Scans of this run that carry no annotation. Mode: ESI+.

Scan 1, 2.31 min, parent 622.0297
(622.028 1000); (598.035 319); (529.137 330); (493.988 262); (477.992 236); (393.988 230); (349.955 298); (292.928 325); (282.983 230); (273.923 215); (248.922 283); (245.942 330); (244.927 293); (229.921 288)

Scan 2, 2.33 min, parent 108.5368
(105.018 280); (98.512 1000); (97.518 294); (96.011 256)

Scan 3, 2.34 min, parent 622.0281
(622.032 1000); (617.957 218); (584.822 188); (540.012 365); (530.785 284); (519.722 259); (477.983 259); (457.990 208); (414.900 244); (390.900 218); (367.146 254); (302.861 294); (269.930 289); (204.975 188)

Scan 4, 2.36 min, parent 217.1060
(217.105 1000); (151.939 624)

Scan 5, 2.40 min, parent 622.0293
(622.028 1000); (540.012 533); (476.002 458); (457.977 425); (411.175 475); (410.051 617); (394.959 400); (387.206 425); (386.815 433); (354.975 458); (329.900 400); (269.933 475); (243.941 475); (164.950 458)

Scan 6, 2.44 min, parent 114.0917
(114.092 1000); (96.961 387)

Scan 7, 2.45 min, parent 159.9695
(159.973 1000); (141.976 417); (141.089 306); (131.972 306); (130.965 465); (97.973 354); (90.953 285)

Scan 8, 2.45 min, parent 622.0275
(622.029 1000); (590.098 491); (580.441 287); (540.008 240); (537.064 257); (532.109 292); (518.735 263); (479.993 240); (475.995 579); (413.998 368); (367.973 222); (362.059 275); (311.948 556); (247.932 246)

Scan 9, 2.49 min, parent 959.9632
(959.964 1000); (958.036 252); (957.981 237); (955.619 227); (940.975 182); (678.974 303); (674.790 187); (673.964 212); (580.862 172); (522.890 202); (500.714 192); (493.436 212); (458.973 207); (228.907 359)

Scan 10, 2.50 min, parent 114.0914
(114.092 1000); (96.962 336)

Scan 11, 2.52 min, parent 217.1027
(217.103 1000); (184.116 191); (183.100 391); (133.927 156)

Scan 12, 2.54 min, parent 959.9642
(959.961 1000); (958.001 360); (943.941 234); (922.038 213); (825.966 218); (818.993 218); (790.977 208); (710.990 239); (679.726 213); (669.147 264); (588.766 228); (527.766 305); (298.988 294); (246.997 284)

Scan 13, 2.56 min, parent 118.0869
(118.087 1000); (98.956 83)

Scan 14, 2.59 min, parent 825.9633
(825.968 1000); (822.026 300); (581.938 220); (581.925 278); (561.924 337); (433.927 216); (367.958 209); (337.895 205); (335.899 201); (317.935 198); (263.899 517); (245.889 201); (226.893 198); (212.917 212)

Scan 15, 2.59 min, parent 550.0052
(538.493 421); (529.507 710); (526.982 1000); (518.992 562); (472.760 447); (471.999 360); (470.976 562); (446.268 360); (430.753 421); (346.915 386); (340.865 395); (325.147 491); (305.069 465); (181.037 456)

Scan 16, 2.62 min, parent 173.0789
(173.078 1000); (162.006 335); (148.972 299); (127.985 293); (110.970 299); (90.905 152)

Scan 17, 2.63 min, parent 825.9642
(825.963 1000); (822.038 272); (743.152 272); (693.981 207); (693.924 353); (690.054 322); (597.948 203); (378.907 207); (357.899 375); (267.922 192); (266.895 215); (245.892 199); (229.918 207); (228.913 249)

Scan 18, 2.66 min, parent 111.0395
(99.011 500); (98.015 1000); (96.009 614); (87.003 914)

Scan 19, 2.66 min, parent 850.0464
(847.956 206); (808.995 346); (808.000 1000); (802.628 197); (633.022 206); (618.827 206); (582.459 211); (562.250 228); (523.950 197); (471.261 197); (451.951 246); (324.921 193); (282.906 272); (227.933 211)

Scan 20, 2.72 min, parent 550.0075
(540.539 278); (528.529 535); (527.496 375); (526.997 1000); (519.504 347); (501.862 271); (414.940 431); (387.241 368); (353.157 292); (321.925 458); (297.954 312); (248.922 438); (133.976 486); (113.960 299)

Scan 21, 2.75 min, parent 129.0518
(129.053 797); (111.048 1000)

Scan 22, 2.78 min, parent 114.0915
(114.092 1000); (111.486 265); (99.530 208); (94.048 248)

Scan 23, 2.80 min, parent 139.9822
(139.983 567); (122.977 434); (121.035 784); (120.983 663); (120.946 591); (113.964 386); (102.969 856); (98.983 639); (84.961 1000); (82.023 530)

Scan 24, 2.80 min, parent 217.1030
(199.061 575); (181.123 575); (177.969 890); (174.094 1000); (171.015 602); (158.977 657); (155.070 726); (153.000 562); (134.884 712); (111.921 82)

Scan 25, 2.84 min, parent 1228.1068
(923.016 175); (922.006 458); (921.833 115); (711.414 105); (413.266 96); (329.103 105); (309.107 91); (308.113 144); (307.184 107); (307.111 1000); (259.928 105); (239.080 118); (238.078 287); (220.073 213)

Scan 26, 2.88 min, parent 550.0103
(526.994 1000); (519.509 427); (472.483 283); (435.175 386); (403.064 345); (395.488 455); (394.947 241); (379.824 234); (341.942 365); (322.839 310); (281.103 372); (249.899 345); (236.947 400); (131.979 393)

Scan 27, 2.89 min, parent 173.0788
(173.082 1000); (131.929 353); (119.958 346); (109.099 308); (100.975 45)

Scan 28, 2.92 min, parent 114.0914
(114.091 1000); (96.960 262)

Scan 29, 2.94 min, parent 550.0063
(527.501 1000); (527.003 355); (519.514 348); (470.006 277); (454.928 264); (399.230 310); (349.096 316); (340.972 284); (337.110 290); (307.020 368); (250.915 271); (250.890 284); (223.129 335); (80.954 529)

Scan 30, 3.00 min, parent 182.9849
(177.979 288); (166.983 508); (166.119 311); (165.993 424); (162.009 379); (160.968 417); (159.971 1000); (141.957 447); (124.035 439); (117.976 341); (113.963 364); (97.970 424); (90.945 545); (85.063 545)

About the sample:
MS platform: maXis
Run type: blank
Method: C18 positive ESI, maXis Q-TOF
Title: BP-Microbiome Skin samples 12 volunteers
